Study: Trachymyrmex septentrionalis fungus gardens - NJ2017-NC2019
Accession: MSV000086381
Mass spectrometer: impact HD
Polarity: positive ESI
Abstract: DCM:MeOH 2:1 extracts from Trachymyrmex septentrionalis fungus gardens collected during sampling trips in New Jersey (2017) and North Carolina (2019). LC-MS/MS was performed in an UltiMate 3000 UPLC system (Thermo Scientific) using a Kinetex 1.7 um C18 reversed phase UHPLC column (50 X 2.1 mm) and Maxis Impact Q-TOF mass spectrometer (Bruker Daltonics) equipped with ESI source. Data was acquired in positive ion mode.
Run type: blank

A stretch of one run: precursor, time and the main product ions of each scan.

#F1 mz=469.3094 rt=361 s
1. 207.0876 55
2. 311.2846 75
3. 469.3092 999

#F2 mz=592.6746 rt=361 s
1. 589.4297 57
2. 590.4332 48
3. 592.6754 999

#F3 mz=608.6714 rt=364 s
1. 282.3005 27
2. 283.3058 15
3. 296.3182 223
4. 297.3211 39
5. 300.3181 18
6. 324.3566 27
7. 338.3690 20
8. 352.3850 203
9. 353.3901 53
10. 356.3816 24
11. 590.6626 47
12. 591.6682 15
13. 592.6591 15
14. 606.6847 12
15. 608.6709 999

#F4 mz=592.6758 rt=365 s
1. 590.3378 29
2. 592.6746 999

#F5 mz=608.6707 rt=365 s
1. 282.3031 24
2. 296.3199 251
3. 297.3214 36
4. 300.3122 21
5. 301.3156 11
6. 311.2760 10
7. 338.3709 11
8. 352.3847 177
9. 353.3888 54
10. 356.3809 20
11. 590.6562 77
12. 591.6657 35
13. 592.6601 9
14. 608.6705 999

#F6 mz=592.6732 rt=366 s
1. 592.6752 999

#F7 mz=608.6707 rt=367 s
1. 296.3191 224
2. 297.3217 36
3. 300.3128 30
4. 338.3660 23
5. 352.3846 294
6. 353.3874 39
7. 356.3778 21
8. 357.3779 10
9. 590.6588 74
10. 591.6671 12
11. 592.6678 12
12. 606.6855 10
13. 608.6707 999

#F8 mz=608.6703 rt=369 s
1. 282.2998 9
2. 296.3189 229
3. 297.3229 53
4. 300.3129 29
5. 324.3494 11
6. 352.3842 252
7. 353.3876 52
8. 356.3783 19
9. 590.6583 92
10. 591.6611 34
11. 606.6555 10
12. 608.6694 999

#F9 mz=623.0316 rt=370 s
1. 289.9299 50
2. 290.9139 36
3. 329.9465 35
4. 331.9434 88
5. 351.9510 67
6. 353.9448 54
7. 373.9572 36
8. 393.9633 193
9. 413.9706 121
10. 415.9657 126
11. 455.9816 170
12. 457.9778 51
13. 475.9902 176
14. 477.9852 301
15. 540.0038 810
16. 541.0065 95
17. 558.0159 255
18. 623.0316 999

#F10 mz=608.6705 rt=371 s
1. 282.3003 12
2. 296.3184 189
3. 297.3203 25
4. 300.3114 21
5. 352.3843 187
6. 353.3868 76
7. 354.3845 10
8. 356.3764 26
9. 357.3747 8
10. 590.6595 71
11. 591.6582 26
12. 606.6740 9
13. 608.6704 999

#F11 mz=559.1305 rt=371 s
1. 223.0437 78
2. 225.0282 86
3. 301.0523 53
4. 356.0659 38
5. 357.0537 68
6. 559.1320 999

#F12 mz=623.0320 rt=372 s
1. 269.9221 43
2. 287.9345 40
3. 289.9288 57
4. 290.9136 42
5. 329.9466 42
6. 331.9420 101
7. 351.9503 68
8. 353.9454 38
9. 373.9563 39
10. 393.9627 211
11. 395.9605 43
12. 413.9709 133
13. 415.9645 112
14. 455.9822 188
15. 457.9776 52
16. 475.9897 189
17. 477.9851 310
18. 478.9841 36
19. 540.0043 819
20. 541.0059 99
21. 558.0150 287
22. 623.0320 999

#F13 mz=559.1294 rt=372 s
1. 90.9423 18
2. 223.0476 45
3. 225.0218 43
4. 225.0449 40
5. 226.0267 19
6. 227.0221 24
7. 238.0949 19
8. 284.9932 44
9. 285.9979 20
10. 286.9937 23
11. 300.0424 22
12. 301.0463 45
13. 302.0475 17
14. 355.0595 36
15. 356.0633 41
16. 357.0567 37
17. 358.0538 25
18. 559.1279 999

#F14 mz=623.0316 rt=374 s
1. 269.9237 43
2. 287.9341 41
3. 289.9301 63
4. 290.9132 36
5. 331.9427 117
6. 351.9506 80
7. 353.9459 45
8. 373.9551 36
9. 393.9630 197
10. 395.9605 42
11. 413.9706 118
12. 415.9670 117
13. 455.9823 176
14. 457.9791 53
15. 475.9884 172
16. 477.9846 332
17. 540.0040 855
18. 541.0048 111
19. 558.0158 282
20. 623.0318 999

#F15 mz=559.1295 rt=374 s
1. 97.0683 15
2. 223.0438 35
3. 224.0431 37
4. 225.0238 35
5. 227.0175 27
6. 286.9928 29
7. 299.0496 67
8. 300.0498 50
9. 301.0522 40
10. 301.2019 24
11. 355.0601 25
12. 356.0635 23
13. 357.0588 76
14. 358.0630 31
15. 374.0894 15
16. 559.1301 999

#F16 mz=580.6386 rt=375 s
1. 237.0943 13
2. 268.2854 46
3. 269.2903 13
4. 296.3181 137
5. 297.3203 41
6. 300.3140 25
7. 324.3514 177
8. 325.3508 25
9. 328.3544 15
10. 352.3830 60
11. 356.3787 15
12. 562.6257 51
13. 563.6321 24
14. 578.6550 77
15. 580.6389 999

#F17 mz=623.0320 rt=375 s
1. 269.9222 40
2. 289.9293 57
3. 290.9135 38
4. 291.9268 38
5. 331.9439 93
6. 333.9381 35
7. 351.9508 79
8. 373.9572 36
9. 393.9634 190
10. 413.9710 136
11. 415.9654 114
12. 455.9821 159
13. 457.9788 57
14. 475.9901 193
15. 477.9846 328
16. 540.0037 811
17. 541.0056 95
18. 558.0155 266
19. 623.0320 999

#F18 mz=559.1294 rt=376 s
1. 225.0319 61
2. 301.0489 56
3. 311.2856 51
4. 356.0588 48
5. 357.0578 80
6. 559.1284 999

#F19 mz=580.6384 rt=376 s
1. 268.2840 56
2. 269.2895 16
3. 296.3210 157
4. 297.3254 20
5. 300.3161 36
6. 324.3501 164
7. 325.3561 69
8. 328.3430 19
9. 352.3875 49
10. 558.0408 15
11. 562.6255 88
12. 563.6306 33
13. 578.6595 117
14. 580.6385 999

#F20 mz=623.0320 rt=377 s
1. 289.9302 68
2. 331.9426 99
3. 333.9377 38
4. 351.9507 83
5. 393.9635 189
6. 413.9710 130
7. 415.9653 118
8. 455.9821 140
9. 457.9785 63
10. 475.9903 193
11. 477.9855 309
12. 540.0038 813
13. 541.0071 90
14. 558.0160 269
15. 623.0316 999

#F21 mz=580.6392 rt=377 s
1. 268.2867 104
2. 282.3018 12
3. 296.3187 123
4. 297.3207 27
5. 300.3128 36
6. 324.3520 130
7. 325.3585 28
8. 328.3488 24
9. 352.3838 43
10. 356.3819 12
11. 562.6249 50
12. 563.6276 45
13. 578.6576 66
14. 580.6382 999

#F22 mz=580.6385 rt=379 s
1. 85.0656 12
2. 268.2862 54
3. 269.2880 15
4. 272.2829 11
5. 282.3045 31
6. 296.3191 185
7. 297.3218 65
8. 300.3168 29
9. 324.3531 218
10. 325.3537 46
11. 328.3480 29
12. 352.3840 74
13. 353.3914 14
14. 356.3835 18
15. 562.6263 70
16. 563.6249 43
17. 564.6467 15
18. 578.6601 119
19. 580.6385 999

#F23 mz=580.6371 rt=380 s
1. 80.9106 10
2. 268.2856 127
3. 269.2926 31
4. 296.3184 249
5. 297.3217 43
6. 300.3172 19
7. 324.3525 233
8. 325.3558 45
9. 328.3456 26
10. 329.3477 11
11. 352.3835 81
12. 353.3863 26
13. 356.3723 11
14. 562.6271 55
15. 563.6292 37
16. 578.3688 12
17. 578.6562 89
18. 580.6382 999

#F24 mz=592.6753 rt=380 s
1. 592.5810 19
2. 592.6752 999

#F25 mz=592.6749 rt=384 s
1. 210.1303 9
2. 340.3830 11
3. 592.6746 999

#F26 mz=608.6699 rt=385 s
1. 282.2979 11
2. 296.3182 235
3. 297.3208 55
4. 300.3130 22
5. 301.3147 9
6. 324.3501 15
7. 338.3695 10
8. 352.3845 217
9. 353.3877 44
10. 356.3793 18
11. 357.3816 10
12. 590.6622 71
13. 591.6636 26
14. 606.6820 8
15. 608.6703 999

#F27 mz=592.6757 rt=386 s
1. 210.1325 13
2. 590.5640 10
3. 590.6603 12
4. 592.6744 999

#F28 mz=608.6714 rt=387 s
1. 282.2995 8
2. 296.3185 214
3. 297.3221 46
4. 300.3118 26
5. 301.3195 13
6. 324.3527 7
7. 339.3673 9
8. 352.3844 202
9. 353.3870 54
10. 356.3798 13
11. 357.3764 7
12. 590.6587 64
13. 591.6668 20
14. 592.6649 9
15. 606.6534 8
16. 608.6696 999

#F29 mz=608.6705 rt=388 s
1. 282.3013 10
2. 296.3179 229
3. 297.3214 57
4. 300.3137 28
5. 338.3684 15
6. 352.3847 202
7. 353.3878 57
8. 356.3775 20
9. 590.6588 65
10. 591.6608 35
11. 592.6690 8
12. 606.6819 7
13. 608.6702 999

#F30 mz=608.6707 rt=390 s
1. 282.3015 9
2. 296.3186 235
3. 297.3222 48
4. 300.3137 19
5. 324.3542 13
6. 338.3683 14
7. 352.3852 181
8. 353.3884 41
9. 356.3796 25
10. 357.3809 8
11. 590.6602 76
12. 591.6628 29
13. 606.6940 8
14. 608.6701 999

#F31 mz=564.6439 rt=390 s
1. 311.2964 36
2. 562.3848 32
3. 562.5343 27
4. 564.6444 999

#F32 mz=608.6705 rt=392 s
1. 282.3010 12
2. 296.3189 232
3. 297.3200 52
4. 300.3135 18
5. 301.3139 9
6. 324.3517 11
7. 338.3682 11
8. 352.3839 208
9. 353.3874 53
10. 355.0602 8
11. 356.3823 17
12. 357.3817 7
13. 590.6589 66
14. 591.6622 30
15. 592.6629 8
16. 606.6611 9
17. 608.6703 999

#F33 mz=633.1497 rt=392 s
1. 223.0516 49
2. 284.9950 52
3. 286.9932 58
4. 299.0620 63
5. 300.0460 48
6. 301.0460 84
7. 324.3532 83
8. 352.3803 78
9. 355.0627 78
10. 356.0547 87
11. 357.0575 105
12. 358.0567 83
13. 361.0179 72
14. 371.0840 44
15. 431.0771 40
16. 633.1497 999

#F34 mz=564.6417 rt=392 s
1. 257.8505 41
2. 284.2832 33
3. 561.3599 23
4. 564.6426 999

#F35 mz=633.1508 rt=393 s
1. 167.0322 20
2. 223.0438 46
3. 224.0434 20
4. 225.0405 40
5. 284.9995 52
6. 286.9924 21
7. 287.9939 20
8. 299.0464 42
9. 300.0539 32
10. 301.0466 33
11. 324.3484 35
12. 352.3870 62
13. 355.0604 86
14. 356.0584 55
15. 357.0582 118
16. 358.0608 29
17. 359.0199 22
18. 361.0139 36
19. 373.0873 25
20. 374.0923 22
21. 431.0787 29
22. 633.1499 999

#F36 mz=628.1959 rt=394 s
1. 73.0089 146
2. 149.0198 71
3. 167.0327 78
4. 223.0455 577
5. 224.0468 122
6. 225.0254 251
7. 266.9829 102
8. 284.9948 375
9. 285.9958 106
10. 299.0481 520
11. 300.0475 136
12. 303.0087 72
13. 341.0084 72
14. 355.0610 999
15. 356.0629 430
16. 357.0579 272
17. 359.0197 377
18. 360.0182 83
19. 371.0913 192
20. 373.0915 72
21. 429.0869 120
22. 625.0315 159

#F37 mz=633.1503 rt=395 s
1. 73.0092 20
2. 223.0459 54
3. 224.0467 29
4. 225.0404 26
5. 226.0228 18
6. 227.0197 16
7. 284.9966 29
8. 285.9961 30
9. 286.9944 45
10. 299.0502 22
11. 300.0503 17
12. 301.0447 42
13. 324.3508 37
14. 343.0064 15
15. 352.3834 38
16. 355.0611 53
17. 356.0578 46
18. 357.0591 110
19. 358.0598 28
20. 361.0172 39
21. 373.0917 26
22. 633.1506 999

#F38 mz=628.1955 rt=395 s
1. 149.0190 60
2. 167.0315 96
3. 223.0449 522
4. 224.0456 132
5. 225.0269 269
6. 266.9841 126
7. 281.0362 74
8. 284.9973 354
9. 285.9951 104
10. 286.9930 65
11. 299.0506 409
12. 300.0476 126
13. 341.0070 72
14. 355.0595 999
15. 356.0593 381
16. 357.0594 141
17. 359.0208 228
18. 371.0924 191
19. 372.0908 59
20. 373.0723 81
21. 429.0871 93
22. 625.0333 74

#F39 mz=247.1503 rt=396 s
1. 107.0274 108
2. 124.0574 999
3. 125.0613 71
4. 148.0612 262
5. 165.0900 86

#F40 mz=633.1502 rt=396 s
1. 73.0095 29
2. 149.0180 18
3. 223.0438 42
4. 225.0269 33
5. 225.0391 36
6. 226.0249 20
7. 284.9976 44
8. 285.9978 19
9. 286.9966 41
10. 299.0524 31
11. 300.0515 19
12. 301.0481 33
13. 352.3856 30
14. 355.0603 61
15. 356.0588 49
16. 357.0604 92
17. 358.0575 43
18. 359.0160 21
19. 361.0178 25
20. 373.0901 19
21. 618.6957 20
22. 633.1494 999

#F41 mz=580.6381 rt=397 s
1. 254.2658 7
2. 268.2849 72
3. 269.2865 7
4. 272.2797 8
5. 282.3033 16
6. 296.3180 199
7. 297.3217 58
8. 300.3105 24
9. 310.3402 10
10. 324.3513 193
11. 325.3540 48
12. 328.3473 15
13. 352.3826 66
14. 353.3856 25
15. 562.6283 65
16. 563.6318 24
17. 578.6591 86
18. 580.6382 999

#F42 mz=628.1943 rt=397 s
1. 73.0083 92
2. 149.0189 116
3. 223.0451 407
4. 224.0449 93
5. 225.0250 254
6. 266.9847 108
7. 281.0358 149
8. 284.9948 460
9. 285.9971 97
10. 286.9935 96
11. 299.0475 533
12. 300.0511 104
13. 301.0468 141
14. 355.0590 999
15. 356.0622 337
16. 357.0596 250
17. 359.0197 331
18. 361.0135 104
19. 371.0922 118
20. 373.0759 100
21. 429.0797 109
22. 625.0342 152

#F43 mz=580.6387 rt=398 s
1. 268.2859 70
2. 269.2875 16
3. 296.3185 209
4. 297.3225 45
5. 298.3240 8
6. 300.3145 29
7. 310.3352 13
8. 324.3518 197
9. 325.3551 44
10. 328.3446 30
11. 329.3470 10
12. 352.3849 67
13. 353.3846 12
14. 357.3848 8
15. 562.6287 69
16. 563.6262 36
17. 564.6431 6
18. 578.5645 8
19. 578.6609 108
20. 580.6377 999

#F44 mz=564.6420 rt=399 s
1. 311.2803 22
2. 564.6417 999

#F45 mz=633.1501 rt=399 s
1. 224.0466 178
2. 301.0472 165
3. 324.3509 354
4. 325.3554 173
5. 352.3847 327
6. 356.0707 113
7. 357.0589 140
8. 618.6862 173
9. 633.1497 999

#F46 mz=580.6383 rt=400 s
1. 268.2848 76
2. 269.2894 19
3. 272.2818 10
4. 282.3027 9
5. 296.3189 208
6. 297.3229 46
7. 298.3339 8
8. 300.3121 18
9. 324.3503 207
10. 325.3545 55
11. 326.3577 7
12. 328.3468 30
13. 329.3473 10
14. 352.3830 62
15. 353.3887 10
16. 356.3826 9
17. 562.6262 91
18. 563.6354 36
19. 564.6373 12
20. 578.6037 8
21. 578.6588 111
22. 580.6379 999

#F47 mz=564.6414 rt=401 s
1. 283.2479 17
2. 312.3184 17
3. 561.3566 20
4. 562.5375 15
5. 564.6432 999

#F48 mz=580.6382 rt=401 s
1. 268.2862 78
2. 269.2886 24
3. 272.2852 9
4. 282.3045 13
5. 296.3185 181
6. 297.3223 26
7. 300.3145 19
8. 301.3147 6
9. 310.3299 15
10. 324.3517 188
11. 325.3540 49
12. 328.3457 10
13. 329.3501 9
14. 338.3730 7
15. 352.3839 92
16. 353.3888 22
17. 562.6257 100
18. 563.6292 28
19. 578.5793 8
20. 578.6583 122
21. 580.6373 999

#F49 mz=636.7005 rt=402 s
1. 300.3154 22
2. 324.3512 170
3. 325.3576 70
4. 328.3521 32
5. 352.3852 199
6. 353.3861 42
7. 618.6926 81
8. 619.6953 25
9. 633.1633 25
10. 634.1475 61
11. 635.1436 68
12. 636.7007 999

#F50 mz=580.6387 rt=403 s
1. 268.2865 56
2. 269.2909 25
3. 272.2828 7
4. 282.2985 7
5. 296.3186 168
6. 297.3203 34
7. 298.3246 7
8. 300.3136 22
9. 310.3350 7
10. 324.3510 186
11. 325.3569 42
12. 328.3452 17
13. 338.3653 7
14. 352.3835 68
15. 353.3896 17
16. 381.2867 6
17. 562.6293 88
18. 563.6303 36
19. 578.6594 104
20. 580.6385 999

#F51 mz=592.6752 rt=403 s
1. 184.8682 8
2. 210.1299 8
3. 284.3155 11
4. 310.2958 5
5. 340.3858 9
6. 592.6751 999

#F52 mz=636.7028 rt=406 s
1. 324.3517 200
2. 325.3519 65
3. 352.3844 180
4. 353.3879 36
5. 356.3850 23
6. 618.6899 44
7. 619.6985 42
8. 633.4062 26
9. 634.1531 34
10. 635.1588 44
11. 636.7010 999

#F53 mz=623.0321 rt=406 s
1. 269.9226 38
2. 289.9307 58
3. 291.9249 37
4. 331.9433 101
5. 333.9379 38
6. 351.9503 73
7. 353.9461 37
8. 373.9549 39
9. 393.9623 209
10. 395.9598 37
11. 413.9690 123
12. 415.9647 115
13. 455.9814 155
14. 457.9791 61
15. 475.9900 206
16. 477.9853 327
17. 478.9841 39
18. 540.0040 890
19. 541.0062 102
20. 558.0154 282
21. 620.7057 51
22. 623.0314 999

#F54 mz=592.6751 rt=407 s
1. 210.1282 9
2. 310.2952 8
3. 340.3821 9
4. 590.5620 7
5. 590.6572 7
6. 592.6747 999

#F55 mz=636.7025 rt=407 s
1. 310.3355 25
2. 311.2748 29
3. 324.3501 179
4. 352.3828 133
5. 353.3897 67
6. 356.3764 32
7. 380.4184 23
8. 437.1876 26
9. 618.6905 62
10. 619.6999 23
11. 633.1457 23
12. 634.1460 41
13. 634.4464 31
14. 634.5874 29
15. 635.1620 47
16. 636.7021 999

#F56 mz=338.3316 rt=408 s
1. 69.0311 449
2. 81.0324 368
3. 83.0500 871
4. 93.0354 479
5. 95.0511 665
6. 97.0326 374
7. 97.0683 999
8. 100.0430 585
9. 107.0535 380
10. 109.0694 564
11. 111.0498 376
12. 111.0849 319
13. 114.0607 509
14. 121.0712 848
15. 125.0674 632
16. 128.0784 426
17. 135.0886 789
18. 139.0840 436
19. 149.1058 753
20. 163.1250 395
21. 321.3030 428
22. 338.3319 783

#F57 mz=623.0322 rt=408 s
1. 289.9297 44
2. 331.9430 89
3. 351.9494 65
4. 393.9634 164
5. 413.9699 88
6. 415.9662 109
7. 455.9820 130
8. 457.9785 45
9. 475.9896 169
10. 477.9853 290
11. 540.0040 742
12. 541.0052 83
13. 558.0159 231
14. 559.0197 35
15. 620.7068 49
16. 623.0321 999

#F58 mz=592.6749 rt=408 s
1. 184.8688 8
2. 310.2964 8
3. 340.3866 7
4. 592.6751 999

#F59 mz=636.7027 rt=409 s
1. 283.1062 28
2. 283.2492 22
3. 324.3505 135
4. 325.3533 41
5. 352.3851 190
6. 353.3895 25
7. 356.3735 29
8. 469.2346 21
9. 618.6871 45
10. 619.7014 48
11. 634.1544 44
12. 634.7094 21
13. 635.1450 24
14. 636.7018 999

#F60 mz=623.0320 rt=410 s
1. 269.9230 36
2. 289.9290 48
3. 331.9421 95
4. 351.9502 68
5. 353.9474 45
6. 373.9538 38
7. 393.9630 199
8. 413.9698 129
9. 415.9666 116
10. 455.9831 167
11. 457.9786 40
12. 475.9898 169
13. 477.9851 317
14. 540.0036 833
15. 541.0077 107
16. 558.0150 262
17. 559.0166 35
18. 620.7042 52
19. 623.0319 999
